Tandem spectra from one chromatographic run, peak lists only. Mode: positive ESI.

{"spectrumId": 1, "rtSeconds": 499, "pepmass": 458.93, "mz": [75.000,158.977,171.984,200.987,202.912,255.009,297.055,458.929], "y": [14,6,5,5,20,5,100,66]}

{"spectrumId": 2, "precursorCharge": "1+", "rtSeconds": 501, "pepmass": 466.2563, "mz": [79.054,81.070,93.070,95.086,97.101,107.085,109.101,119.086,121.101,123.117,125.096,133.101,135.117,149.096,149.133,153.091,155.011,159.117,173.021,191.179,205.195,215.180,233.190,251.200,294.242,325.237,405.204,423.214,447.347,448.246,466.260], "y": [4,11,6,10,7,9,14,3,10,6,33,4,11,5,5,5,3,3,3,3,10,9,13,53,8,100,56,7,6,5,9]}

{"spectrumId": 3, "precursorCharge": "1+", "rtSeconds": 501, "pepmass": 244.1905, "mz": [81.070,83.086,93.070,95.085,97.065,107.085,111.080,121.101,149.133,159.117,166.159,167.143,177.127,184.170,194.154,212.164], "y": [7,8,7,3,4,5,4,5,29,6,22,14,4,5,6,100]}

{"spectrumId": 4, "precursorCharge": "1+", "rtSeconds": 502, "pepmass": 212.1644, "mz": [79.054,81.070,83.086,85.065,86.060,93.070,95.086,96.081,97.065,97.101,100.076,107.086,109.101,110.096,111.080,114.091,121.101,123.117,124.112,125.096,125.132,128.107,135.117,149.133,159.117,166.159,167.143,177.128,184.170,194.154,212.165], "y": [7,23,35,3,6,26,12,3,12,5,8,21,8,4,12,7,14,4,3,4,3,4,5,60,10,87,20,3,13,8,100]}

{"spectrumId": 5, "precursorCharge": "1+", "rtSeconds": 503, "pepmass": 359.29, "mz": [115.087,116.070,133.099,141.066,157.099,197.132,226.216,281.152,299.163,305.257,323.269,341.280], "y": [100,7,3,3,3,3,3,3,3,4,10,13]}

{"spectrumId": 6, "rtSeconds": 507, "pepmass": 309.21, "mz": [145.054,157.079,227.133,309.210], "y": [38,2,68,100]}

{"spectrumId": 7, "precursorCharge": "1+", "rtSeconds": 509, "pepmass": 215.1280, "mz": [79.054,81.070,95.086,105.070,123.080,141.091,151.076,155.107,169.086,183.102,201.112,215.126], "y": [9,62,93,7,69,6,9,100,9,18,52,18]}

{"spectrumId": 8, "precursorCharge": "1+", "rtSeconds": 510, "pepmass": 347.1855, "mz": [81.070,93.070,95.085,107.085,109.101,119.086,121.101,133.101,135.080,143.086,145.102,157.101,159.117,171.117,173.097,183.116,185.132,197.132,203.107,213.128,217.123,223.148,227.143,241.122,241.159,255.137,255.175,269.154,273.148,283.169,287.164,301.179,311.163,315.159,329.174,347.185], "y": [8,16,8,14,8,17,13,16,14,15,14,19,12,12,13,13,18,12,13,16,14,13,20,15,12,22,16,22,64,21,40,20,15,19,40,100]}

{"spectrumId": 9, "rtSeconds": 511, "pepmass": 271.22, "mz": [183.174,240.232,254.248], "y": [3,100,14]}

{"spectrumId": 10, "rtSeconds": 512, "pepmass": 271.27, "mz": [183.174,240.232,254.248,271.274], "y": [3,100,14,32]}

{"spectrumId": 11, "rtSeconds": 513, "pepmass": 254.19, "mz": [177.091,237.112,254.190], "y": [100,10,90]}

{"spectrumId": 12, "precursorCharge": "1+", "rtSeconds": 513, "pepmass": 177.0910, "mz": [91.054,93.070,105.070,107.086,115.054,117.070,119.086,121.065,131.086,135.080,145.065,149.096,159.080,177.091], "y": [8,2,5,2,2,31,58,5,7,7,13,5,7,100]}

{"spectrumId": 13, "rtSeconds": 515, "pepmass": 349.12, "mz": [158.966,189.050,190.993,233.039,289.102,331.190,349.124], "y": [10,100,5,5,82,3,36]}

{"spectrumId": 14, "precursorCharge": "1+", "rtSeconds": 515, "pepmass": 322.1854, "mz": [129.018,139.002,157.013,185.081,203.091,259.154], "y": [100,5,7,73,11,7]}

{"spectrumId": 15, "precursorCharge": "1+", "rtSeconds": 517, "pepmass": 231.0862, "mz": [111.008,129.018,139.003,157.013,185.081], "y": [15,100,57,51,4]}

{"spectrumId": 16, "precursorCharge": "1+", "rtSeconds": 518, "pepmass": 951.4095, "mz": [168.980,186.992,205.002,219.055,233.070,243.054,259.049,261.064,277.060,279.075,287.043,299.115,315.111,317.127,319.106,333.121,337.116,343.105,361.117,379.129,429.108,465.183,467.197,469.174,481.101,487.185,499.114,513.166,525.236,527.180,531.175,555.175,567.250,585.258,629.253,647.260], "y": [9,40,12,16,15,60,51,99,20,16,29,34,40,62,24,13,10,20,28,21,20,10,10,11,44,11,20,30,14,14,34,20,6,20,32,100]}

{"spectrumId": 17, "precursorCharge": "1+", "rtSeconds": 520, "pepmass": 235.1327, "mz": [105.070,107.086,119.085,131.086,133.101,135.080,143.086,147.117,157.101,159.117,160.088,161.096,163.111,165.128,175.112,185.096,189.128,193.122,203.107,207.138,217.123,235.133], "y": [7,3,6,5,30,11,4,10,9,3,5,90,3,4,100,11,3,10,31,8,9,29]}

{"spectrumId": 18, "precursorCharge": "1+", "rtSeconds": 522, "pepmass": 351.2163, "mz": [175.112,207.138,217.123,235.133,351.216], "y": [5,6,3,100,18]}

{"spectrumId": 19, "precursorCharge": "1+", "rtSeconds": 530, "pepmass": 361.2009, "mz": [84.081,93.070,95.086,99.044,107.085,119.086,127.039,129.018,130.086,131.089,139.002,145.101,157.013,159.117,173.096,173.133,185.081,189.091,199.112,203.107,227.107,241.123,241.160,255.138,269.154,273.112,283.169,297.148,297.184,301.180,311.163,329.137,329.175,343.190,361.201], "y": [4,3,3,4,4,4,38,100,10,4,3,3,5,5,4,4,44,3,5,4,5,3,4,4,8,5,6,3,4,4,6,5,13,7,45]}

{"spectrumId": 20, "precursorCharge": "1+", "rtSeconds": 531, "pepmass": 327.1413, "mz": [81.070,95.049,95.085,100.112,107.085,109.101,119.085,121.101,135.080,143.086,145.101,147.116,155.085,157.101,159.080,159.116,161.096,171.116,173.132,189.127,199.111,207.101,221.133,231.138,231.161,245.115,255.137,259.131,267.137,271.078,271.168,273.147,291.158,309.148,309.239,327.140], "y": [2,2,2,2,2,4,2,2,2,2,2,2,2,2,2,2,2,4,2,3,2,5,2,2,2,2,2,2,2,4,2,2,4,2,4,100]}

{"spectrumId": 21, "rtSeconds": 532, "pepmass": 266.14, "mz": [129.070,189.091,235.096,249.112,253.107,266.139], "y": [25,100,13,7,7,5]}

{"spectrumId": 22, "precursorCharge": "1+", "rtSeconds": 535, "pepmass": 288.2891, "mz": [85.101,86.060,88.076,102.055,106.086,116.071,210.221,270.217,270.248,270.277,288.291], "y": [3,2,10,12,21,30,1,1,2,1,100]}

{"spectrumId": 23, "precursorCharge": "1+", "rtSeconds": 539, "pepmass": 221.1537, "mz": [105.070,119.086,121.101,123.080,131.085,133.101,135.117,145.101,147.081,147.117,161.096,161.132,163.112,165.091,171.117,174.104,179.107,189.127,221.154], "y": [6,11,59,32,5,3,4,6,6,100,4,8,61,46,9,5,4,84,85]}

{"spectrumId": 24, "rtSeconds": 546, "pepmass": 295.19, "mz": [79.054,81.070,85.065,91.054,92.062,93.070,95.049,95.085,97.065,105.070,106.078,107.086,109.065,109.101,115.075,117.069,119.085,121.101,123.080,131.086,132.093,135.080,143.070,149.096,150.104,167.107,179.106,203.106,207.102,232.142,242.125,260.137,263.163,277.179,278.146,295.190], "y": [17,11,7,14,7,14,11,6,7,39,5,85,39,24,82,4,5,22,7,74,7,6,100,64,8,21,9,4,40,15,6,15,30,6,14,59]}

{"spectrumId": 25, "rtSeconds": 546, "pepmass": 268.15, "mz": [131.085,159.080,177.091,187.075,191.107,219.102,251.127], "y": [23,76,18,16,100,99,16]}

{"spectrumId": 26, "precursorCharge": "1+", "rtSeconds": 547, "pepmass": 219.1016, "mz": [131.086,135.080,159.081,159.116,177.091,187.075,219.102], "y": [9,5,100,3,44,6,25]}

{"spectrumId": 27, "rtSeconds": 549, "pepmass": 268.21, "mz": [131.085,157.089,159.081,177.091,187.075,191.107,210.005,219.102,251.128], "y": [6,4,92,20,88,100,5,46,23]}

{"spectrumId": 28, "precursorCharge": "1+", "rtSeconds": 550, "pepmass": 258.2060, "mz": [81.070,83.086,93.070,95.085,97.065,97.101,107.085,111.080,121.101,163.148,173.133,180.175,181.159,198.185,208.169,226.180], "y": [11,8,4,9,3,6,9,3,7,23,9,26,11,4,7,100]}

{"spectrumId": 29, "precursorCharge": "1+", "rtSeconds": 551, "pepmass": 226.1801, "mz": [79.054,81.070,83.086,86.060,93.070,95.085,96.081,97.065,97.101,100.076,107.086,109.101,110.096,111.080,114.091,121.101,123.117,124.112,125.096,128.107,131.085,135.117,138.128,163.148,173.133,180.175,181.159,190.159,198.185,208.169,226.180], "y": [5,23,21,2,10,21,3,5,14,5,18,5,4,7,4,16,3,7,4,3,4,5,6,34,10,74,10,4,10,9,100]}

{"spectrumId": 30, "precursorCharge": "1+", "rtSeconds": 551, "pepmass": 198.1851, "mz": [81.070,83.086,86.060,93.070,95.086,96.089,97.065,97.101,100.076,107.086,109.101,111.081,114.092,121.101,123.117,125.096,128.107,135.118,153.906,163.148,181.159,198.185], "y": [23,52,4,15,19,7,18,35,17,20,7,8,15,16,7,15,6,3,4,67,37,100]}

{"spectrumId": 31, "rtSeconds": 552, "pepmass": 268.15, "mz": [159.081,187.075,191.107,219.102,251.128], "y": [70,100,8,31,7]}

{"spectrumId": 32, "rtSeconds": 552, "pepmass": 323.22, "mz": [79.054,81.070,85.065,91.054,93.070,95.086,99.080,105.070,107.086,109.101,117.070,119.086,121.101,129.070,131.086,133.101,135.080,135.117,143.086,145.101,147.117,149.096,157.101,159.117,161.132,171.117,185.132,187.148,189.164,203.143,203.180,213.164,231.174,249.185,305.211,323.221], "y": [24,29,12,39,33,23,11,36,27,8,12,41,61,8,35,100,9,40,12,35,73,13,19,10,7,33,13,12,19,10,22,96,86,14,17,58]}

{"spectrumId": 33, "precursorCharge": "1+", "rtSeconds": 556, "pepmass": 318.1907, "mz": [113.060,219.174], "y": [100,9]}

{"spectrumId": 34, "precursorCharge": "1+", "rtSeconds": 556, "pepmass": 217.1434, "mz": [79.054,81.070,83.086,93.070,97.101,107.085,125.096,135.080,153.091,157.122,171.102,185.117,203.128], "y": [7,5,17,7,69,28,100,24,19,8,5,3,54]}

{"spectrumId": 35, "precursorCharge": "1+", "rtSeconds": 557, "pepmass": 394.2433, "mz": [129.018,157.013,185.081,203.091,259.154], "y": [100,7,89,15,16]}

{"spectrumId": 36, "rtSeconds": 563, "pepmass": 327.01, "mz": [98.984,174.992,251.000], "y": [100,17,3]}

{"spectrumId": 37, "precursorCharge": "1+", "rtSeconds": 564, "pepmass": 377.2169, "mz": [129.018,139.002,157.013,183.065,185.081,259.154,341.196], "y": [100,6,14,3,53,3,5]}

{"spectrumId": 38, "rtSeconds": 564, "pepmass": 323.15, "mz": [193.013,251.125,323.146], "y": [51,17,100]}

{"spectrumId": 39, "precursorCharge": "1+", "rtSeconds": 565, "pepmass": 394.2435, "mz": [129.018,139.002,157.013,183.065,185.081,203.091,213.076,257.138,259.154,341.196,359.206], "y": [100,6,14,4,80,3,3,4,14,12,9]}

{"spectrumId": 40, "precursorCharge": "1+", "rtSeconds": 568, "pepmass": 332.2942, "mz": [112.112,114.128,154.123,219.174,314.283,332.294], "y": [4,35,4,84,6,100]}

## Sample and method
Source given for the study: environmental samples
Instrument: Q Exactive
Study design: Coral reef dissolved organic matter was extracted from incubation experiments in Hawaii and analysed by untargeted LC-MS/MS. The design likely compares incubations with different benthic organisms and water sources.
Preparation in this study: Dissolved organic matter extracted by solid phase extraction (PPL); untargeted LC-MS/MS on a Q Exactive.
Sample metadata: material: coral reef dissolved organic matter (PPL extract); setting: coral reef incubation experiment; extract: solid phase extraction PPL
Project: Coral reef DOM - REACTOME Hawaii 2017
Keywords: Coral, Incubation, Marine DOM
